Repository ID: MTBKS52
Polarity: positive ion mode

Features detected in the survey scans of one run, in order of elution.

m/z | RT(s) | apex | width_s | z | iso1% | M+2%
506.478 | 934 | 1.8e1 | 4 | - | - | -
587.524 | 934 | 1.0e1 | 4 | - | - | -
617.590 | 934 | 1.0e1 | 8 | - | - | -
497.496 | 934 | 8.1e0 | 9 | - | - | -
510.504 | 934 | 3.0e1 | 2 | - | - | -
608.621 | 934 | 2.8e1 | 5 | - | - | -
244.881 | 934 | 1.7e1 | 5 | - | - | -
496.298 | 934 | 1.5e1 | 2 | - | - | -
567.577 | 934 | 1.5e1 | 5 | - | - | -
670.647 | 934 | 1.1e1 | 3 | - | - | -
165.992 | 935 | 3.1e1 | 8 | - | - | -
110.018 | 935 | 2.4e1 | 11 | - | - | -
499.511 | 935 | 1.0e1 | 4 | - | - | -
146.987 | 935 | 2.5e1 | 4 | - | - | -
582.589 | 935 | 2.3e1 | 6 | - | - | -
565.558 | 935 | 2.2e1 | 3 | - | - | -
102.127 | 935 | 1.7e1 | 5 | - | - | -
637.650 | 935 | 1.2e1 | 4 | - | - | -
102.084 | 935 | 1.0e1 | 6 | - | - | -
689.679 | 935 | 1.0e1 | 5 | - | - | -
124.965 | 935 | 7.1e0 | 5 | - | - | -
245.881 | 936 | 4.2e1 | 5 | - | - | -
536.517 | 936 | 3.4e1 | 4 | - | - | -
608.610 | 936 | 3.1e1 | 8 | - | - | -
140.961 | 936 | 1.9e1 | 4 | - | - | -
484.497 | 936 | 1.6e1 | 6 | - | - | -
656.607 | 936 | 1.4e1 | 5 | - | - | -
258.909 | 936 | 1.4e1 | 3 | - | - | -
158.960 | 936 | 1.0e1 | 8 | - | - | -
171.148 | 936 | 8.1e0 | 5 | - | - | -
100.014 | 936 | 4.5e1 | 15 | - | - | -
568.585 | 936 | 3.5e1 | 5 | - | - | -
453.796 | 936 | 2.8e1 | 4 | - | - | -
666.648 | 936 | 1.3e1 | 7 | - | - | -
102.508 | 936 | 1.2e1 | 7 | - | - | -
643.594 | 936 | 8.1e0 | 5 | - | - | -
534.501 | 937 | 3.7e1 | 7 | - | - | -
610.633 | 937 | 2.6e1 | 7 | - | - | -
508.486 | 937 | 2.3e1 | 6 | - | - | -
539.533 | 937 | 1.9e1 | 5 | - | - | -
560.520 | 937 | 1.8e1 | 6 | - | - | -
447.256 | 937 | 9.4e0 | 5 | - | - | -
520.488 | 937 | 2.3e1 | 4 | - | - | -
644.618 | 937 | 1.7e1 | 6 | - | - | -
672.643 | 937 | 1.5e1 | 4 | - | - | -
156.992 | 937 | 1.3e1 | 5 | - | - | -
147.946 | 937 | 1.2e1 | 5 | - | - | -
215.129 | 937 | 9.1e0 | 6 | - | - | -
145.958 | 938 | 3.6e1 | 10 | - | - | -
554.562 | 938 | 2.9e1 | 4 | - | - | -
938.580 | 938 | 2.1e1 | 8 | - | - | -
542.562 | 938 | 1.5e1 | 6 | - | - | -
637.665 | 938 | 1.3e1 | 4 | - | - | -
550.545 | 938 | 4.6e1 | 4 | - | - | -
594.601 | 938 | 3.0e1 | 5 | - | - | -
607.603 | 938 | 1.6e1 | 5 | - | - | -
524.761 | 938 | 6.1e0 | 3 | - | - | -
536.525 | 939 | 3.2e1 | 2 | - | - | -
522.508 | 939 | 3.1e1 | 15 | - | - | -
662.662 | 939 | 2.1e1 | 7 | - | - | -
523.517 | 939 | 1.7e1 | 11 | - | - | -
661.650 | 939 | 1.3e1 | 6 | - | - | -
136.026 | 939 | 9.1e0 | 6 | - | - | -
562.538 | 939 | 3.3e1 | 12 | - | - | -
496.487 | 939 | 1.7e1 | 4 | - | - | -
690.666 | 939 | 1.4e1 | 3 | - | - | -
627.561 | 939 | 6.1e0 | 4 | - | - | -
937.588 | 940 | 3.3e1 | 9 | - | - | -
548.518 | 940 | 3.1e1 | 8 | - | - | -
407.339 | 940 | 2.6e1 | 5 | - | - | -
620.620 | 940 | 2.5e1 | 6 | - | - | -
555.566 | 940 | 2.1e1 | 6 | - | - | -
103.960 | 940 | 1.8e1 | 8 | - | - | -
117.963 | 940 | 1.7e1 | 4 | - | - | -
568.579 | 940 | 3.6e1 | 3 | - | - | -
574.535 | 940 | 3.3e1 | 10 | - | - | -
553.562 | 940 | 2.6e1 | 9 | - | - | -
646.624 | 940 | 2.3e1 | 9 | 1 | 66 | -
101.507 | 940 | 2.0e1 | 5 | - | - | -
273.173 | 940 | 1.6e1 | 12 | - | - | -
478.445 | 940 | 1.0e1 | 5 | - | - | -
181.991 | 940 | 9.6e0 | 7 | - | - | -
186.983 | 941 | 4.5e1 | 5 | - | - | -
576.559 | 941 | 3.9e1 | 6 | - | - | -
590.574 | 941 | 3.5e1 | 7 | - | - | -
512.520 | 941 | 2.2e1 | 4 | - | - | -
933.670 | 941 | 1.2e1 | 3 | - | - | -
171.151 | 941 | 6.1e0 | 3 | - | - | -
608.604 | 941 | 2.7e1 | 4 | - | - | -
101.011 | 941 | 2.5e1 | 8 | - | - | -
520.483 | 941 | 2.1e1 | 4 | - | - | -
385.349 | 941 | 2.0e1 | 7 | - | - | -
618.591 | 942 | 2.9e1 | 6 | - | - | -
103.957 | 942 | 1.7e1 | 4 | - | - | -
114.014 | 942 | 1.5e1 | 10 | - | - | -
140.998 | 942 | 4.8e1 | 5 | - | - | -
663.669 | 942 | 1.4e1 | 5 | - | - | -
541.549 | 942 | 1.1e1 | 4 | - | - | -
124.969 | 942 | 1.1e1 | 4 | - | - | -
622.640 | 943 | 3.7e1 | 11 | - | - | -
